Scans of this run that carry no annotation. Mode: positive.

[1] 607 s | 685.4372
**S (>30%)** 685.437
**W (<5%)** 683.522

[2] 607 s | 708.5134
**S (>30%)** 495.263, 551.327, 552.330, 607.391, 608.393, 663.454, 664.458
**M (5-30%)** 439.199, 496.266, 553.331, 609.399, 665.460
**W (<5%)** 383.132, 440.203, 497.269, 610.401, 666.464, 705.554, 708.512

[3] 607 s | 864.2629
**S (>30%)** 237.062, 355.061, 356.061, 371.093
**M (5-30%)** 223.046, 225.026, 238.064, 239.072, 266.983, 281.038, 284.996, 299.049, 300.049, 341.009, 357.059, 359.020, 360.019, 361.020, 372.093, 373.085, 415.031, 429.083, 430.083, 431.082, 445.113, 446.117, 583.253, 861.483

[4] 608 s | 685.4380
**S (>30%)** 685.437

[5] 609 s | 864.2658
**S (>30%)** 237.063, 299.050, 355.060, 356.062, 359.019, 371.093
**M (5-30%)** 149.020, 223.046, 225.026, 238.064, 239.073, 281.038, 284.997, 297.070, 300.050, 341.007, 357.059, 360.020, 372.093, 373.086, 415.029, 429.084, 430.084, 431.082, 445.114
**W (<5%)** 167.032, 361.018, 446.116

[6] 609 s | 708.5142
**S (>30%)** 495.263, 551.327, 552.329, 607.391, 608.393, 663.453, 664.456
**M (5-30%)** 439.198, 440.202, 496.266, 553.332, 609.400, 665.460
**W (<5%)** 383.131, 441.200, 497.266, 554.336, 610.394, 705.576, 708.508

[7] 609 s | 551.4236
**S (>30%)** 205.140, 459.357, 460.362, 551.423
**M (5-30%)** 95.053, 105.039, 119.057, 121.073, 123.088, 133.074, 135.054, 145.076, 147.092, 149.071, 157.077, 159.092, 161.109, 165.105, 169.078, 171.095, 177.143, 185.110, 187.127, 191.123, 197.113, 209.114, 267.195, 367.291

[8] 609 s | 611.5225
**S (>30%)** 611.523
**M (5-30%)** 221.066, 239.078, 284.995, 299.049, 355.060, 356.061
**W (<5%)** 73.011, 147.041, 149.021, 167.034, 240.080, 266.983, 281.039, 285.998, 286.993, 300.050, 303.007, 344.969, 357.057, 358.057, 373.076, 400.977, 402.974, 415.030, 418.985, 419.990, 420.991

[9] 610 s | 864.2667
**S (>30%)** 237.062, 299.050, 355.061, 356.062, 359.019, 371.093
**M (5-30%)** 149.020, 223.046, 225.026, 238.064, 239.072, 266.984, 281.037, 284.996, 297.071, 300.050, 341.008, 357.059, 360.020, 361.017, 372.093, 373.086, 415.030, 429.083, 430.083, 431.081, 445.114, 446.117

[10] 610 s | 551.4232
**S (>30%)** 205.139, 459.358, 551.422
**M (5-30%)** 95.054, 119.057, 121.073, 123.088, 133.075, 135.054, 143.059, 145.075, 147.092, 149.071, 157.077, 159.092, 161.108, 169.078, 171.095, 175.126, 177.141, 183.096, 187.127, 191.121, 197.112, 203.161, 211.129, 267.197, 460.359

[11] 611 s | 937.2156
**S (>30%)** 373.065, 541.119, 629.236, 869.227, 870.227, 871.226, 872.228
**M (5-30%)** 374.064, 375.064, 447.087, 448.088, 449.084, 467.098, 468.099, 542.119, 543.119, 615.137, 630.244, 661.266, 873.224
**W (<5%)** 225.018, 299.043, 514.231, 544.118, 616.141, 617.133, 662.267, 874.223

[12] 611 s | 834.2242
**S (>30%)** 223.046, 299.050, 355.061, 356.061
**M (5-30%)** 73.011, 225.027, 281.038, 284.996, 285.996, 297.074, 300.052, 301.045, 341.009, 357.060, 359.021, 360.019, 361.021, 371.093, 372.092, 373.082, 429.083, 430.082, 445.115, 503.112, 555.224, 581.242, 583.254, 831.609

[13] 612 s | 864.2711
**S (>30%)** 237.063, 299.049, 355.061, 356.061, 359.019
**M (5-30%)** 167.033, 223.046, 225.025, 238.063, 239.068, 281.038, 284.996, 300.050, 341.008, 357.058, 360.019, 361.018, 371.092, 372.093, 373.086, 429.083, 430.083, 445.115, 525.211, 543.222, 586.206, 587.212, 588.212

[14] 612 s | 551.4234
**S (>30%)** 145.075, 157.077, 205.140, 459.357, 460.361, 551.424
**M (5-30%)** 107.056, 109.071, 119.057, 121.073, 123.088, 133.074, 147.092, 159.093, 161.109, 169.078, 171.095, 173.109, 175.125, 177.141, 183.096, 185.111, 191.123, 197.112, 203.159, 209.113, 211.129, 267.196

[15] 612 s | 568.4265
**S (>30%)** 105.039, 107.055, 119.057, 121.072, 123.088, 133.074, 135.090, 143.059, 145.076, 147.091, 151.087, 157.076, 159.093, 161.108, 169.078, 171.094, 173.110, 177.105, 177.142, 183.095, 185.111, 195.097, 197.113, 209.113, 444.370, 445.372, 486.346, 536.432

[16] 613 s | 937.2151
**S (>30%)** 629.240, 630.243
**M (5-30%)** 373.064, 514.237, 541.118, 631.249, 661.267, 662.273, 865.497, 869.223, 870.229, 871.226
**W (<5%)** 374.066, 447.086, 542.105, 549.211, 554.213, 558.227, 567.229, 569.237, 573.242, 585.244, 586.235, 587.208, 601.227, 643.270, 660.264, 872.224

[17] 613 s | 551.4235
**S (>30%)** 119.057, 205.139, 459.357, 460.362, 551.422
**M (5-30%)** 95.053, 105.039, 107.054, 121.073, 133.074, 135.054, 145.076, 147.091, 157.077, 159.093, 161.109, 169.078, 171.094, 173.110, 177.141, 183.096, 187.126, 191.122, 197.112, 206.143, 209.114, 211.130, 267.195

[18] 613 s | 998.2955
**S (>30%)** 299.049, 355.061, 356.061, 359.020, 371.093, 429.083
**M (5-30%)** 223.046, 225.026, 281.038, 284.997, 297.070, 300.050, 341.008, 357.060, 360.020, 361.018, 372.093, 373.087, 430.083, 431.079, 445.114, 446.115, 447.111, 503.105
**W (<5%)** 239.078, 301.048, 358.058, 415.030

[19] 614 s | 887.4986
**S (>30%)** 609.196, 610.197, 887.499
**M (5-30%)** 553.169, 611.197, 612.197, 627.206, 628.210
**W (<5%)** 237.060, 299.046, 521.214, 535.157, 536.167, 554.178, 555.163, 579.285, 608.191, 613.192, 615.501, 616.509, 629.205, 630.215, 841.515, 843.521, 844.508

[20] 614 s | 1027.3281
**S (>30%)** 541.119, 542.119, 543.119, 615.143, 1024.222
**M (5-30%)** 225.024, 239.077, 299.051, 300.052, 355.060, 356.061, 357.062, 359.021, 371.092, 429.083, 433.068, 467.097, 468.096, 469.097, 507.090, 508.090, 509.091, 544.120, 581.107, 616.139, 617.136, 1023.223, 1025.225

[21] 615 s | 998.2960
**S (>30%)** 299.049, 355.061, 356.061, 359.019, 371.093, 429.083
**M (5-30%)** 223.046, 225.026, 281.038, 284.996, 297.070, 300.051, 341.008, 357.059, 360.020, 361.018, 372.094, 373.088, 415.031, 430.084, 431.081, 445.115, 446.115, 503.105
**W (<5%)** 167.032, 239.079, 266.985, 301.047

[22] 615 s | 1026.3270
**S (>30%)** 507.090, 541.119, 542.120, 543.117, 615.140, 1023.227
**M (5-30%)** 221.067, 225.026, 239.079, 299.048, 300.051, 355.061, 356.061, 357.058, 359.019, 429.083, 430.083, 433.069, 467.100, 468.099, 508.091, 509.093, 544.115, 581.116, 616.141, 617.137, 1022.223, 1024.225

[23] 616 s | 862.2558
**S (>30%)** 237.063, 355.060, 793.581
**M (5-30%)** 223.047, 225.021, 284.995, 286.996, 297.070, 299.055, 300.051, 356.064, 357.063, 359.019, 371.096, 415.031, 429.088, 445.113, 525.212, 581.274, 583.249, 586.203, 587.207, 588.219, 589.481, 590.483, 608.248, 794.592, 859.586

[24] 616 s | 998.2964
**S (>30%)** 299.050, 355.061, 356.062, 359.020, 371.093, 429.083
**M (5-30%)** 223.046, 225.026, 281.038, 284.997, 297.071, 300.050, 341.008, 357.059, 360.020, 361.018, 372.094, 373.089, 430.084, 431.082, 445.115, 446.116, 503.105
**W (<5%)** 149.019, 167.033, 239.078, 358.059, 415.030

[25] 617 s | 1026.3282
**S (>30%)** 507.092, 541.119, 542.120, 543.119
**M (5-30%)** 221.065, 225.025, 239.079, 299.049, 300.050, 355.060, 356.061, 359.020, 415.031, 429.081, 430.085, 433.071, 467.098, 468.097, 469.095, 508.093, 544.120, 581.113, 615.138, 616.141, 617.138, 1022.222, 1023.227, 1024.227

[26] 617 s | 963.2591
**S (>30%)** 225.025, 239.079, 281.038, 299.050, 355.061, 356.061, 359.020, 429.083
**M (5-30%)** 147.041, 149.020, 167.032, 207.013, 221.066, 240.080, 284.997, 295.090, 300.050, 301.047, 341.008, 357.059, 360.020, 361.016, 415.031, 416.030, 430.084, 431.080, 503.104, 504.105

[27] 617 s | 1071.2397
**S (>30%)** 507.091, 541.119, 542.120, 543.116, 1003.252, 1004.252, 1005.252, 1006.251
**M (5-30%)** 433.070, 467.097, 468.099, 508.093, 509.090, 544.119, 581.113, 582.112, 615.139, 616.140, 617.136, 1007.253
**W (<5%)** 434.072, 469.094, 510.091, 545.118, 583.110, 618.138, 689.162, 1008.251

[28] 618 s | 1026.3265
**S (>30%)** 507.092, 541.119, 542.119, 543.118, 615.139
**M (5-30%)** 225.026, 239.078, 281.040, 299.049, 300.050, 355.061, 356.059, 359.020, 360.021, 429.082, 433.069, 467.098, 468.097, 508.093, 509.091, 544.119, 581.115, 582.115, 616.140, 617.137, 1022.222, 1023.223, 1024.226

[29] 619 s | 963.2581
**S (>30%)** 149.020, 225.025, 239.078, 281.038, 299.050, 355.060, 359.020, 415.030, 429.083
**M (5-30%)** 147.040, 167.033, 221.066, 240.081, 282.038, 284.997, 295.091, 300.050, 301.048, 341.008, 356.061, 357.058, 360.020, 361.018, 416.032, 430.083, 431.084, 503.105, 504.105

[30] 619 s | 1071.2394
**S (>30%)** 507.092, 541.118, 542.119, 543.118, 615.140, 1003.250, 1004.253, 1005.249, 1006.251
**M (5-30%)** 433.069, 467.097, 468.098, 469.097, 508.092, 509.090, 544.116, 581.112, 582.113, 616.139, 617.137, 689.157, 1007.249, 1008.245
**W (<5%)** 434.069, 545.117, 583.111, 618.135, 690.158

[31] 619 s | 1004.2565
**S (>30%)** 299.050, 355.060, 356.061, 357.060, 359.020, 371.093, 372.094, 373.090, 431.082, 1004.251
**M (5-30%)** 223.046, 281.037, 284.997, 286.992, 300.049, 301.047, 341.007, 358.060, 359.054, 360.020, 361.018, 374.090, 429.082, 430.083, 432.082, 445.116, 446.115, 447.113

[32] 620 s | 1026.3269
**S (>30%)** 467.097, 541.119, 542.118, 543.116, 1022.224, 1023.221, 1024.226
**M (5-30%)** 167.032, 221.068, 239.077, 281.037, 299.047, 355.060, 359.021, 359.044, 429.083, 433.073, 434.068, 468.096, 469.096, 507.089, 508.093, 544.124, 581.112, 615.139, 616.138, 617.142, 690.157

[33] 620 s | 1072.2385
**S (>30%)** 507.089, 541.118, 542.118, 543.115, 615.138, 1003.249, 1004.251, 1005.248, 1006.252
**M (5-30%)** 433.072, 467.099, 468.096, 469.100, 508.092, 509.087, 544.114, 581.109, 582.117, 583.106, 616.141, 617.137, 1007.247, 1008.250
**W (<5%)** 434.071, 545.116, 618.148, 689.157, 1009.243

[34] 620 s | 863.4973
**S (>30%)** 863.498
**M (5-30%)** 583.252, 587.226, 861.482
**W (<5%)** 223.045, 237.062, 239.077, 270.974, 299.051, 325.199, 329.021, 355.064, 356.064, 429.084, 543.237, 577.251, 584.256, 585.246, 586.264, 588.224, 589.482, 590.484, 605.238, 607.256, 608.260, 609.259, 815.500, 816.498

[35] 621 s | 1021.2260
**S (>30%)** 541.117, 1021.222
**M (5-30%)** 299.049, 355.061, 359.027, 433.073, 467.096, 507.092, 542.119, 615.138, 616.142, 1019.231
**W (<5%)** 149.020, 225.026, 239.079, 356.066, 400.979, 415.031, 429.089, 468.093, 489.043, 503.122, 508.094, 534.970, 543.114, 581.113, 617.146, 690.160

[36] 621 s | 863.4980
**S (>30%)** 863.497
**M (5-30%)** 583.251, 607.253, 861.483
**W (<5%)** 237.063, 270.971, 301.203, 325.201, 329.018, 355.062, 359.026, 577.263, 581.232, 584.258, 585.263, 587.228, 588.227, 589.237, 589.480, 590.483, 605.243, 608.259, 793.586, 815.496, 816.501

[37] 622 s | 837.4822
**S (>30%)** 837.482
**M (5-30%)** 581.233, 583.254, 615.495, 616.500
**W (<5%)** 230.973, 270.971, 299.183, 313.263, 314.269, 337.270, 351.215, 353.256, 377.253, 503.246, 561.244, 565.238, 579.278, 582.227, 584.253, 585.240, 603.295, 613.477, 617.494, 835.530

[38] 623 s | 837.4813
**S (>30%)** 837.480
**M (5-30%)** 581.236, 583.249, 615.497, 616.504
**W (<5%)** 230.976, 299.186, 300.186, 301.197, 303.217, 313.266, 341.014, 353.254, 358.062, 377.259, 378.256, 561.242, 565.242, 579.281, 582.235, 584.252, 585.252, 603.276, 613.477, 773.513, 791.379, 834.618, 835.550

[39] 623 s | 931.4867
**S (>30%)** 863.498, 864.500
**M (5-30%)** 861.485, 865.502
**W (<5%)** 583.252, 607.255, 633.308, 862.483, 863.390, 866.503, 867.531, 929.187, 931.487

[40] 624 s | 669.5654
**S (>30%)** 669.566
**W (<5%)** 158.941, 223.045, 300.047, 329.235, 355.061, 666.451, 667.332, 667.392, 667.545

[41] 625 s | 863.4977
**S (>30%)** 863.497
**M (5-30%)** 583.252, 607.253
**W (<5%)** 270.973, 288.979, 329.013, 355.060, 584.256, 585.256, 587.227, 589.481, 590.482, 608.264, 609.257, 815.495, 861.482

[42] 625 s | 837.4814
**S (>30%)** 837.479
**M (5-30%)** 581.238, 583.249, 615.495, 616.499
**W (<5%)** 226.936, 248.987, 288.983, 299.185, 301.201, 313.262, 328.224, 329.014, 341.034, 353.267, 377.264, 503.237, 561.245, 576.520, 582.235, 584.256, 585.255, 603.277, 613.472, 614.489, 615.576, 617.508, 835.638

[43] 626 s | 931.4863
**S (>30%)** 863.498, 864.500
**M (5-30%)** 865.502, 866.507, 929.200
**W (<5%)** 583.251, 584.258, 607.244, 651.319, 861.482, 862.488, 929.615, 931.485

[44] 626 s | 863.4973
**S (>30%)** 863.497
**M (5-30%)** 583.252, 607.253
**W (<5%)** 270.972, 325.200, 329.016, 581.228, 584.253, 585.254, 587.228, 589.475, 590.484, 608.258, 609.257, 815.481, 861.482

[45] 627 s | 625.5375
**S (>30%)** 625.539
**M (5-30%)** 622.029, 623.034
**W (<5%)** 125.965, 245.921, 247.916, 299.047, 331.940, 351.945, 355.059, 371.961, 393.959, 413.972, 416.972, 455.985, 457.976, 475.990, 477.986, 540.004, 541.008, 558.017, 559.009, 621.959, 624.037

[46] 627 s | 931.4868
**S (>30%)** 863.497, 864.503
**M (5-30%)** 865.503, 929.196, 929.624
**W (<5%)** 583.250, 607.262, 651.317, 652.328, 861.479, 862.476, 863.370, 866.506, 931.488

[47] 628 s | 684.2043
**S (>30%)** 225.025, 239.078, 341.008, 355.060, 359.020, 429.083
**M (5-30%)** 73.011, 147.040, 149.020, 167.032, 207.012, 221.066, 223.046, 240.078, 281.038, 284.996, 299.049, 300.051, 342.010, 343.004, 356.062, 357.058, 360.021, 361.019, 400.978, 418.988, 430.083, 431.082

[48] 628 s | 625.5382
**S (>30%)** 625.537
**M (5-30%)** 622.029, 623.030
**W (<5%)** 127.962, 353.949, 393.962, 455.987, 457.976, 475.994, 477.986, 478.981, 540.007, 541.002, 558.016, 624.035

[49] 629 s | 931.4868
**S (>30%)** 863.497, 864.500
**M (5-30%)** 651.315, 865.499, 929.616
**W (<5%)** 549.250, 583.247, 584.255, 607.250, 652.321, 861.475, 862.483, 866.505, 867.517, 929.206, 931.487

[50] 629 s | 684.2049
**S (>30%)** 225.025, 239.078, 341.009, 355.060, 359.020, 360.020, 429.082
**M (5-30%)** 73.011, 147.040, 149.020, 167.032, 207.013, 221.067, 223.047, 226.026, 240.079, 281.037, 284.996, 299.050, 300.050, 342.010, 356.060, 357.059, 361.016, 400.977, 418.989, 430.083, 431.081

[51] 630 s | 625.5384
**S (>30%)** 625.539
**M (5-30%)** 622.029, 623.031
**W (<5%)** 64.941, 289.930, 290.916, 329.954, 331.940, 355.065, 393.969, 415.970, 455.983, 475.985, 477.986, 540.005, 541.005, 542.008, 558.013, 559.127, 623.524

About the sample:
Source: Cyanobacteria
MS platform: maXis
Study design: Cyanobacteria crude extracts and solid-phase extraction (SPE) fractions were analysed by LC-MS/MS for molecular networking. The runs include extracts, fractions, pooled QC and methanol blanks, with no designed comparison between conditions.
Method: C18 reversed phase, ESI, maXis Q-TOF
Project: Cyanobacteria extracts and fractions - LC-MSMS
